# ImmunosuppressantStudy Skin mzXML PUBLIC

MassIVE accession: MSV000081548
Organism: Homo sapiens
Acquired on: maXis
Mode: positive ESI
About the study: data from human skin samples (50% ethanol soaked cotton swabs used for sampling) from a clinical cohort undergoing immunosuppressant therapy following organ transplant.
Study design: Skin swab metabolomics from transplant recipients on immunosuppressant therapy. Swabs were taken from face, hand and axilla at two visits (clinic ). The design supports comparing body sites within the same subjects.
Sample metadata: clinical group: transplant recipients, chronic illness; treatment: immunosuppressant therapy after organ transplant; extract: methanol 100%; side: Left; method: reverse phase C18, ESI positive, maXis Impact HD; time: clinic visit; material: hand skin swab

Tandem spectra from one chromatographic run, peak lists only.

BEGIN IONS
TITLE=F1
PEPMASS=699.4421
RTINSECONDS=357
119.0852 12
121.1015 15
133.0845 18
189.1119 16
257.1874 12
303.2246 10
309.2815 17
369.2276 11
605.4194 12
606.4368 12
697.3740 17
697.3901 12
697.4257 16
699.4443 100
END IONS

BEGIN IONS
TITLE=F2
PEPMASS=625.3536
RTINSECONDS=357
177.1119 8
183.0973 9
249.1143 6
290.9235 7
331.9556 7
409.2250 9
437.2180 7
465.2491 7
540.0054 16
622.0282 100
623.0285 30
623.3435 10
623.3738 9
625.3514 21
END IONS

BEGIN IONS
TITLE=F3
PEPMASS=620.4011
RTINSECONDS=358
107.0835 19
109.1028 26
153.0929 18
207.0973 19
227.1267 24
331.9529 26
393.9674 25
397.2239 19
415.9681 21
455.9895 17
475.9939 27
477.9837 36
540.0060 100
558.0166 33
END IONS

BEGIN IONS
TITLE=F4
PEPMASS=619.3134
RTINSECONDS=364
147.1097 13
189.1091 15
227.1260 13
331.9506 18
351.9686 17
391.9789 18
393.9744 14
413.9751 18
455.9850 15
475.9936 25
477.9878 19
540.0069 45
558.0207 20
619.3096 100
END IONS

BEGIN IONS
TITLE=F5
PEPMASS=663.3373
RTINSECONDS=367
89.0621 10
95.0901 10
171.1037 12
175.1128 14
189.1147 13
191.1161 10
215.1455 11
227.1318 16
253.1504 14
283.2135 10
289.1257 12
397.2072 13
415.2198 11
663.3344 100
END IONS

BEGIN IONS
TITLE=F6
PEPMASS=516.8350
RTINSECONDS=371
89.0619 14
95.0873 12
131.0727 9
133.0882 21
153.0916 13
184.0723 9
189.1160 10
227.1297 11
227.1996 100
228.2060 21
245.1377 22
299.0909 11
311.2584 10
514.3680 13
END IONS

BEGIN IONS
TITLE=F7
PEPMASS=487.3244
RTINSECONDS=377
127.1134 6
143.0679 4
151.1392 4
161.1445 4
219.1604 4
227.1236 4
228.2040 6
287.1434 8
289.0752 4
299.1808 4
321.1983 4
351.2338 5
485.3502 4
487.3240 100
END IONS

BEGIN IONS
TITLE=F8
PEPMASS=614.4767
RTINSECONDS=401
87.0439 4
89.0589 12
102.0657 4
109.1001 4
131.0681 4
133.0848 26
177.1101 15
221.1354 6
255.2290 11
283.1712 5
283.2590 100
284.2634 17
285.2659 4
377.2114 5
END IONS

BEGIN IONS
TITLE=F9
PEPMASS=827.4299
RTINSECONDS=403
133.0800 8
177.1145 5
281.1265 5
283.2584 24
284.2670 13
311.2871 5
365.1891 11
369.1393 4
425.2082 100
426.2111 19
427.2130 6
722.4454 4
743.4379 4
825.4961 5
END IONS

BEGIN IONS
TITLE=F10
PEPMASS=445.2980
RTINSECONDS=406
81.0674 3
89.0611 3
111.0480 3
133.0846 3
157.0945 3
164.0692 3
255.2330 18
256.2287 3
263.1651 3
337.1105 3
389.3035 3
391.3849 3
443.3336 100
END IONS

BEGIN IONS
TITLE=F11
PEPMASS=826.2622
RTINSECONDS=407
133.0852 14
146.0898 5
177.1116 9
199.0952 5
221.1371 5
243.1218 5
283.2628 100
284.2652 16
377.2058 8
481.2752 5
500.3218 5
507.2821 7
823.5374 45
824.5428 24
END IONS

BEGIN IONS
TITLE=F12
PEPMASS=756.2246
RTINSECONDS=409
89.0607 8
131.0715 5
133.0862 30
134.0884 5
177.1130 14
210.1158 6
255.2314 12
281.2443 5
283.1731 6
283.2632 100
284.2652 19
311.2934 6
377.2156 10
752.5235 5
END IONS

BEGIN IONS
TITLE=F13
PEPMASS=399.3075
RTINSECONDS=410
79.0557 2
95.0851 3
95.8861 1
105.0680 1
161.1312 1
172.9875 1
184.0770 2
191.1493 1
245.1291 1
296.2485 2
296.2955 16
297.2991 4
364.2924 2
399.3070 100
END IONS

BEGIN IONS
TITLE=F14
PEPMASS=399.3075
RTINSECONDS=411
83.0880 2
109.1048 3
125.0895 2
133.0753 2
175.0145 3
177.1240 2
231.0864 4
296.2932 18
296.3376 2
297.2971 4
298.3080 2
310.3133 3
311.2931 6
399.3083 100
END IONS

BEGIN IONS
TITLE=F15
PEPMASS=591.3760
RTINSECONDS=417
133.0879 25
166.0915 19
177.1111 28
283.1740 14
283.2640 100
284.2678 16
311.2948 41
312.3033 22
377.2160 13
421.2324 17
443.2642 15
527.3624 12
569.3263 13
589.4246 22
END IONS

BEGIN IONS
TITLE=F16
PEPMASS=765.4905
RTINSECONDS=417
89.0603 10
133.0856 18
177.1135 26
188.1054 10
283.1785 10
283.2629 100
284.2674 17
285.2673 10
311.2942 41
312.2968 13
375.1982 7
551.3047 9
763.4573 7
763.4763 14
END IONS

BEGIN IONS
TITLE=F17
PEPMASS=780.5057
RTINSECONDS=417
89.0610 7
133.0870 25
146.0954 5
168.1092 5
177.1126 24
184.0727 9
221.1432 8
283.2615 23
284.2661 8
311.2936 100
312.2967 18
313.3007 5
333.1845 5
377.2112 8
END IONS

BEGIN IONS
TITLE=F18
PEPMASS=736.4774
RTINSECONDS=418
89.0610 9
133.0881 15
166.0887 7
177.1118 9
188.0969 4
283.2635 100
284.2661 30
311.2942 14
312.3000 7
377.2170 4
415.3447 4
421.2400 6
733.4221 4
734.4154 6
END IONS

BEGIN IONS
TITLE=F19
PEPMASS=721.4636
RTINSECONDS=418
89.0635 4
117.0954 5
133.0859 12
177.1122 4
221.1397 4
283.1772 5
283.2621 100
284.2672 23
311.2939 19
312.2991 4
377.2165 7
421.2420 4
548.0266 4
719.4537 7
END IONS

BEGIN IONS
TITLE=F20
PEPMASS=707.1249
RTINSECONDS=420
89.0599 10
133.0859 30
177.1115 16
184.0778 7
221.1370 12
243.1167 7
283.1753 7
283.2626 46
284.2655 11
311.2939 100
312.3001 20
415.2195 6
705.4513 6
705.4904 11
END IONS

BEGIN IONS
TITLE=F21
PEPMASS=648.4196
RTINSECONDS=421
89.0611 12
133.0849 15
177.1122 13
227.1327 6
283.2632 100
284.2639 27
311.2930 34
312.2973 7
331.1698 10
333.1912 8
377.2131 7
483.3168 7
513.3458 8
648.4205 7
END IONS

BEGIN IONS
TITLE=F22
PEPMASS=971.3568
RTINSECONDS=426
89.0582 5
133.0856 17
134.0874 4
146.0945 5
177.1121 26
178.1135 5
188.1054 5
221.1386 7
223.1212 4
232.1239 4
283.1729 7
311.2923 100
312.2953 18
421.2293 4
END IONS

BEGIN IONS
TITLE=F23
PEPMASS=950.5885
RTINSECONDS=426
89.0603 10
117.0897 3
124.0784 4
131.0703 4
133.0850 26
166.0891 8
177.1110 16
221.1380 8
283.1764 6
311.2917 100
312.2950 27
313.2988 4
377.2170 3
421.2328 4
END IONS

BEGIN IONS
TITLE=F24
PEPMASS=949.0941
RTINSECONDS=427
89.0601 9
117.0899 6
131.0693 6
133.0860 26
177.1106 17
188.1031 6
190.1190 5
221.1358 6
283.1745 5
311.2921 100
312.2953 18
377.2132 5
615.4152 7
616.4210 8
END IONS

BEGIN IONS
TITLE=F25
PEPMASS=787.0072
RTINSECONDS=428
89.0592 5
123.1143 3
133.0853 8
166.0936 5
177.1104 9
184.0724 8
221.1391 3
283.2613 100
284.2626 26
311.2905 11
327.2868 3
457.3249 6
458.3280 3
784.4684 3
END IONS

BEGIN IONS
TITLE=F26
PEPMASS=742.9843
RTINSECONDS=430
133.0867 14
177.1115 8
283.2626 100
284.2648 26
285.2687 3
311.2932 16
312.2945 3
377.2137 3
END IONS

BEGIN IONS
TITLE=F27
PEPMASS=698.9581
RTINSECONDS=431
89.0599 4
133.0862 10
177.1114 8
188.1030 2
221.1403 2
283.1744 2
283.2631 100
284.2666 20
285.2686 2
311.2938 17
312.2958 4
377.2144 3
END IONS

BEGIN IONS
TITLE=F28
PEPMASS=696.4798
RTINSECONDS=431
89.0605 5
133.0862 11
166.0887 2
177.1116 6
221.1367 3
283.1736 3
283.2628 100
284.2656 16
285.2684 2
311.2934 22
312.2962 7
333.1875 2
377.2141 3
END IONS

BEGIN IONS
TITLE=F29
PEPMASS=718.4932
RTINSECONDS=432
87.0446 5
89.0606 4
117.0945 4
133.0860 16
177.1121 11
221.1382 4
283.1769 8
283.2622 100
284.2657 16
311.2937 36
312.2966 9
377.2174 6
421.2402 4
716.4570 4
END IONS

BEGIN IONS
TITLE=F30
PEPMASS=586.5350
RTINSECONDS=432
83.0862 4
89.0611 10
133.0853 23
177.1133 16
193.1091 3
195.1242 3
221.1335 5
283.2645 11
304.2609 100
305.2650 21
311.2946 5
327.1992 4
371.2276 4
411.3603 7
END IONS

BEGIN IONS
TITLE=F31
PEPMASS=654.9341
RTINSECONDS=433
89.0605 3
133.0861 7
177.1121 4
283.2633 100
284.2664 21
311.2948 8
END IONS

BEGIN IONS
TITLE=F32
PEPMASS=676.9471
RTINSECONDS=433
89.0609 5
117.0906 2
133.0866 11
144.0775 2
177.1128 6
221.1400 3
283.2630 100
284.2658 24
311.2943 21
312.2967 4
333.1892 3
377.2145 5
421.2417 3
657.3673 2
END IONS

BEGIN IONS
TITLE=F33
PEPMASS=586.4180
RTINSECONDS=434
89.0600 5
133.0873 7
177.1113 4
265.1649 2
283.2639 100
284.2673 19
285.2708 2
377.2151 2
END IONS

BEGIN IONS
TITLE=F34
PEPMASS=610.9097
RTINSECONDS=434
133.0870 4
177.1126 3
283.2647 100
284.2678 16
285.2703 2
END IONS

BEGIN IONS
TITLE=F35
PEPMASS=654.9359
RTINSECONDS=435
87.0455 4
89.0614 4
133.0878 10
166.0918 3
177.1122 5
184.0779 3
221.1425 3
283.2640 100
284.2668 29
285.2689 4
311.2947 15
312.3029 4
333.1894 3
471.2964 5
END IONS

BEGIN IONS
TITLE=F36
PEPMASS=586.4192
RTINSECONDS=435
89.0611 2
133.0870 4
177.1133 2
283.2647 100
284.2678 15
END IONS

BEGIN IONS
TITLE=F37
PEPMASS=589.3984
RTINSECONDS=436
133.0871 4
177.1134 2
283.2645 100
284.2678 20
285.2702 2
END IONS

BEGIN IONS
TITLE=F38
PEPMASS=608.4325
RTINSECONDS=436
89.0614 4
133.0870 6
177.1126 4
283.2643 100
284.2672 16
285.2699 3
311.2940 5
377.2149 2
421.2386 2
END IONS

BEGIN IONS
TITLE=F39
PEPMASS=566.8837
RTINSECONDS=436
133.0867 3
283.2647 100
284.2677 16
END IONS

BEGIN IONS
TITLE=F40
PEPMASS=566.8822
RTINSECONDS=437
89.0608 2
133.0865 4
283.2638 100
284.2668 16
END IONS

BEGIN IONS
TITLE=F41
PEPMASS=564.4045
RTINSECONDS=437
89.0606 2
133.0864 5
283.2637 100
284.2666 16
END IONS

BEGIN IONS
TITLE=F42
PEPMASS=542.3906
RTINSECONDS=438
89.0606 2
133.0867 3
283.2635 100
284.2669 13
END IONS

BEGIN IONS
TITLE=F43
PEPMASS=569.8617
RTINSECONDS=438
133.0863 4
177.1121 4
283.2629 100
284.2664 32
285.2687 4
311.2933 4
333.1899 4
334.1922 2
377.2147 5
421.2393 3
569.8605 52
END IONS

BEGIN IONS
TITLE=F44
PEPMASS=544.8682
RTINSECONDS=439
89.0611 2
109.1024 3
133.0861 6
177.1128 2
283.2631 100
284.2665 20
285.2692 2
377.2153 3
END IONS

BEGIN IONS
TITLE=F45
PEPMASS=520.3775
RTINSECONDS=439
89.0600 2
133.0860 4
283.2635 100
284.2660 15
285.2678 2
377.2143 2
END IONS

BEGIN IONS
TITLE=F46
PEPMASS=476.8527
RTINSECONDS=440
95.0864 2
109.1028 2
133.0855 3
283.2631 100
284.2660 22
285.2704 2
333.1879 3
377.2137 3
END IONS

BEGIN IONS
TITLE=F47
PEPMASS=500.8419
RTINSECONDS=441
95.0859 2
133.0860 3
283.2629 100
284.2666 19
333.1864 2
377.2131 3
END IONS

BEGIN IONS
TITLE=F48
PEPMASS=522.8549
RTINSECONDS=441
89.0590 4
95.0833 4
109.1008 5
133.0835 7
152.0807 3
281.2486 3
283.2636 100
284.2657 35
285.2660 5
333.1812 4
377.2130 4
427.2659 3
441.2798 3
521.3391 3
END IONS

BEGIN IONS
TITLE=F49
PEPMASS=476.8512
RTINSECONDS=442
89.0600 3
95.0865 3
109.1015 3
117.0919 2
123.1158 2
177.1122 3
251.0493 4
283.2627 100
284.2654 23
307.1101 4
377.2161 4
END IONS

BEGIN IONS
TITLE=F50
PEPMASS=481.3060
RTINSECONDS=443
89.0601 6
109.0975 6
133.0875 8
174.0733 7
189.0897 6
243.1156 7
283.2633 100
284.2665 22
334.1840 7
377.2099 12
413.2495 6
421.2423 7
438.2444 8
481.3048 31
END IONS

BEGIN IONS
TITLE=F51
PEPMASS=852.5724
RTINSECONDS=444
283.2624 8
284.2649 5
285.2685 3
286.2685 1
852.5719 100
END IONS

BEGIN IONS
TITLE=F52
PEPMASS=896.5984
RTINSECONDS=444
133.0854 11
158.9744 5
189.1252 5
272.1680 5
279.1594 5
283.2645 25
284.2649 11
285.2709 12
311.2921 6
453.3513 5
721.3044 5
893.5787 6
894.5452 9
896.5971 100
END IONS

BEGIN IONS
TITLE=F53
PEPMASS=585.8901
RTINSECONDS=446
133.0870 22
177.1153 15
227.1289 13
267.1764 12
283.1716 14
283.2591 26
298.2942 12
311.2941 100
312.3006 31
333.1887 16
377.2123 12
393.2109 12
583.3675 12
584.3852 13
END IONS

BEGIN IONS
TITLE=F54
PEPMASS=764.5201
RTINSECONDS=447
115.0764 4
133.0850 12
175.1015 5
177.1122 9
221.1384 4
247.2430 4
283.2616 13
284.2625 7
311.2919 32
312.2960 9
395.2764 8
455.3398 4
761.4944 5
764.5200 100
END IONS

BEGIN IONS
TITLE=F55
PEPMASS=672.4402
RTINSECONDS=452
89.0625 12
133.0882 18
177.1106 8
184.0758 6
189.1099 6
283.2627 18
284.2609 6
311.2939 100
312.2973 25
313.3004 11
333.1891 8
339.3247 10
669.4267 8
670.4998 5
END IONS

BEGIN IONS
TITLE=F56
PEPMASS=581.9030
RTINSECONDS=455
89.0580 10
133.0857 28
177.1104 26
221.1370 12
265.1618 10
267.1199 14
283.1741 12
301.2145 10
311.2941 100
312.2965 27
333.1911 13
377.2117 16
579.3887 34
579.4196 18
END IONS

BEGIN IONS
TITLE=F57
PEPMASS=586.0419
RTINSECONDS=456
89.0609 7
133.0852 22
177.1120 16
209.1129 6
259.1229 7
272.1667 6
283.1768 6
283.2569 6
311.2942 100
312.2986 27
377.2132 11
421.2401 6
583.3705 6
584.3790 10
END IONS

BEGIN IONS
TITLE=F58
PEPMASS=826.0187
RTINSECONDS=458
117.0925 6
133.0864 10
177.1148 6
199.0929 5
283.2631 15
309.2760 7
311.2938 100
312.2971 31
313.2958 7
333.1930 6
377.2141 6
822.5573 9
823.5342 10
826.0204 53
END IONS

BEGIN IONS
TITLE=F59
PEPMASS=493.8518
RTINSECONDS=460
89.0616 77
111.1188 37
131.0683 34
133.0844 100
177.1124 83
289.1651 43
311.2925 59
333.1915 46
347.2035 30
363.1705 32
377.2145 69
421.2410 87
481.2617 59
485.3362 30
END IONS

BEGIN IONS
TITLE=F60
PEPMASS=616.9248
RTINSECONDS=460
87.0459 25
89.0595 25
133.0876 100
161.1337 22
177.1118 56
195.9673 22
199.0908 20
227.1236 30
309.1904 22
311.2964 22
317.1691 43
318.1773 38
349.1785 28
393.2130 25
END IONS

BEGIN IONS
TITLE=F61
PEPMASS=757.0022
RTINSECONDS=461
89.0599 2
133.0865 6
177.1125 6
283.1749 2
283.2620 2
311.2946 100
312.2971 21
313.2997 2
377.2154 3
END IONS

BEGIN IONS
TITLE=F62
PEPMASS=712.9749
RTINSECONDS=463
89.0608 2
133.0862 8
177.1125 4
311.2946 100
312.2976 24
313.3000 2
377.2124 3
END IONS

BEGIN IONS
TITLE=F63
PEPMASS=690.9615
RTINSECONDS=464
89.0609 2
133.0857 6
177.1119 4
311.2941 100
312.2974 22
313.3012 3
377.2141 2
END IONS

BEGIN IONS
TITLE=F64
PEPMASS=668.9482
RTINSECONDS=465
133.0862 4
177.1123 3
311.2943 100
312.2973 18
313.2997 2
END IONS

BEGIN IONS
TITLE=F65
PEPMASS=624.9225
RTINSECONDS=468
133.0855 4
177.1121 3
311.2944 100
312.2975 19
313.2998 2
377.2126 2
622.0275 2
END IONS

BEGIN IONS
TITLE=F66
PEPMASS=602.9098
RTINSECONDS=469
89.0616 2
95.0871 3
133.0859 7
177.1113 2
311.2942 100
312.2975 26
313.2997 3
333.1862 2
377.2145 2
END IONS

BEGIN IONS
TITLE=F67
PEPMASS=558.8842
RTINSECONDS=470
133.0860 3
311.2948 100
312.2981 17
313.3002 2
END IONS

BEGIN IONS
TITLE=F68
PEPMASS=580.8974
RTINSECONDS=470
89.0610 3
133.0858 6
177.1115 3
311.2943 100
312.2981 20
END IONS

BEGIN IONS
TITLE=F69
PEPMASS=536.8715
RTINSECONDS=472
133.0862 4
177.1121 2
311.2949 100
312.2982 18
313.3007 2
END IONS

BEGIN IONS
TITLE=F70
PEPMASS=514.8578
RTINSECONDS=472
133.0856 2
311.2947 100
312.2976 18
313.3008 2
377.2148 2
END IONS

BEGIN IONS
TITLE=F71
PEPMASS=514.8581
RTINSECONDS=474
89.0600 3
95.0867 2
133.0876 3
177.1129 2
311.2942 100
312.2980 21
377.2144 3
421.2408 2
END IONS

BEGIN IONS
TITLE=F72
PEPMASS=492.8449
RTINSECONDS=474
89.0615 2
95.0848 2
133.0853 2
177.1114 3
311.2947 100
312.2978 21
313.2991 3
333.1911 2
377.2161 3
481.2674 3
END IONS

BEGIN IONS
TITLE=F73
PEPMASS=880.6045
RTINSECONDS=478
89.0605 1
133.0857 2
283.2608 6
284.2661 2
311.2936 12
312.2979 7
313.3013 7
314.3058 2
353.3024 1
397.3251 3
398.3278 2
865.2553 1
877.5223 1
880.6035 100
END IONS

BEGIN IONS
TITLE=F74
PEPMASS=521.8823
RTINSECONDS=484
117.0897 72
157.0795 48
173.1537 44
174.1550 52
280.2689 68
283.2582 60
311.2166 49
313.2045 46
379.3217 48
424.2666 42
427.3034 100
429.2826 45
505.3170 40
519.3660 69
END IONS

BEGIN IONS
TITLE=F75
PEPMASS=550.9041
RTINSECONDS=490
89.0612 40
115.1113 29
117.0912 47
133.0860 100
173.1542 97
177.1124 52
283.1781 30
313.1985 40
333.1894 38
371.2390 34
377.2121 51
505.3413 35
525.2889 30
549.3762 78
END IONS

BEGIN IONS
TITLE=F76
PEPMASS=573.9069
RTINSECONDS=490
89.0610 47
133.0861 53
177.0873 29
177.1121 40
221.1418 23
239.1468 22
263.1620 100
289.1605 20
299.1609 19
317.1719 26
377.2146 28
378.2177 20
569.3055 32
571.4092 31
END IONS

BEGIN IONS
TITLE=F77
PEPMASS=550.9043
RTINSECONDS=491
89.0579 31
115.1108 38
117.0910 46
133.0857 57
173.1532 100
177.1119 37
311.2184 50
333.1892 34
369.2611 27
371.2399 42
387.2719 29
427.3021 31
505.3375 31
543.3877 28
END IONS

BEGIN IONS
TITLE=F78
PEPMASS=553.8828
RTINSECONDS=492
115.1109 3
122.0655 2
133.0865 2
173.1532 4
177.1151 2
311.2219 3
331.2071 2
333.1902 2
377.2129 2
388.2818 2
429.2851 2
551.3911 14
553.8823 100
END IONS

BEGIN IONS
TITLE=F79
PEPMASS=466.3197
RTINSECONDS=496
133.0900 28
135.0820 20
167.0648 20
177.1111 20
207.1166 21
231.1753 21
313.2695 21
332.1710 24
375.1997 19
437.2391 37
466.3160 100
END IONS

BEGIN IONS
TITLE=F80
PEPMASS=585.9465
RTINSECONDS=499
89.0615 5
133.0869 4
183.1046 5
184.8877 5
233.1566 4
283.2633 4
333.1657 5
339.3249 7
340.3245 8
582.4010 33
582.9048 99
583.4041 100
583.9067 42
584.4069 8
END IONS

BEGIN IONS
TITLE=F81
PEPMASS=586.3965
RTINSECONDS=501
167.1048 7
173.1562 4
209.1128 5
264.1671 4
293.1766 5
307.1922 7
331.1521 7
333.1656 9
339.3265 7
582.3980 4
582.9036 65
583.4048 100
583.9066 55
584.4034 11
END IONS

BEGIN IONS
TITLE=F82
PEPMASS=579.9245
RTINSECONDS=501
115.1127 45
117.0913 47
173.1528 100
174.1557 20
231.1966 36
255.1576 22
311.2188 34
371.2403 30
387.2700 31
389.2543 24
429.2789 39
445.3114 23
487.3233 21
563.3764 22
END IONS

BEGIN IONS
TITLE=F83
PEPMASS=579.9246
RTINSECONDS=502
115.1110 31
117.0898 32
173.1536 100
231.1943 27
233.1759 26
311.2185 23
312.2220 19
369.2599 32
371.2416 24
429.2805 42
447.2866 20
485.3442 20
563.3768 27
577.4045 33
END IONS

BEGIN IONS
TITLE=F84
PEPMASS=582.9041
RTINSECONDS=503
117.0909 2
173.1531 5
255.1524 2
293.1779 1
311.2201 1
369.2617 2
371.2444 1
429.2812 2
544.3839 1
563.3698 2
564.3779 1
580.4229 2
581.3952 2
582.9037 100
END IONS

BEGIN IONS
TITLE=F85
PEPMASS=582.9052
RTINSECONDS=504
93.0718 4
167.1009 4
173.1546 4
175.1342 5
185.1307 3
195.1006 4
211.0922 4
293.1660 4
311.2225 5
429.2736 4
446.3227 4
561.3979 4
581.3981 9
582.9051 100
END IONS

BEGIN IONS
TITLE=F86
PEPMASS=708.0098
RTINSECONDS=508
255.2322 4
283.2635 100
284.2663 19
285.2711 3
311.2961 3
377.2119 3
END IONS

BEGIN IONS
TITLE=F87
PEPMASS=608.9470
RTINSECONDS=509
115.1126 31
117.0910 39
173.1535 100
231.1961 17
233.1755 16
283.2650 29
311.2927 27
369.2599 22
371.2397 37
427.3019 17
429.2856 19
485.3414 19
503.3557 20
543.3856 17
END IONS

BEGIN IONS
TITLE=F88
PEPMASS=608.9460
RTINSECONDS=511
115.1129 30
117.0919 47
173.1537 100
174.1569 15
231.1955 24
233.1734 18
311.2202 15
313.1957 13
369.2617 13
371.2414 21
429.2833 20
485.3439 12
503.3561 12
505.3293 13
END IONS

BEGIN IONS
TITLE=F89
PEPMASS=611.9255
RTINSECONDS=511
115.1117 3
117.0919 2
173.1536 5
174.1581 1
231.1942 2
283.2624 4
311.2181 2
311.2958 2
369.2585 2
371.2392 3
427.3015 2
429.2830 2
488.3275 1
611.9249 100
END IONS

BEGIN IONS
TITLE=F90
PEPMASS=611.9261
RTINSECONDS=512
115.1125 2
117.0902 1
173.1526 5
283.2635 2
311.2223 1
311.2929 2
369.2596 2
371.2421 1
387.2746 1
429.2826 2
487.3238 1
488.3268 1
610.4119 1
611.9252 100
END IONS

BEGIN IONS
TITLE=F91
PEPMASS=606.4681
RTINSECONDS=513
115.1124 80
117.0922 87
173.1536 100
175.1333 25
231.1947 24
233.1746 38
283.2621 26
291.2166 18
369.2601 30
371.2368 31
387.2716 27
429.2829 33
503.3615 29
604.4190 20
END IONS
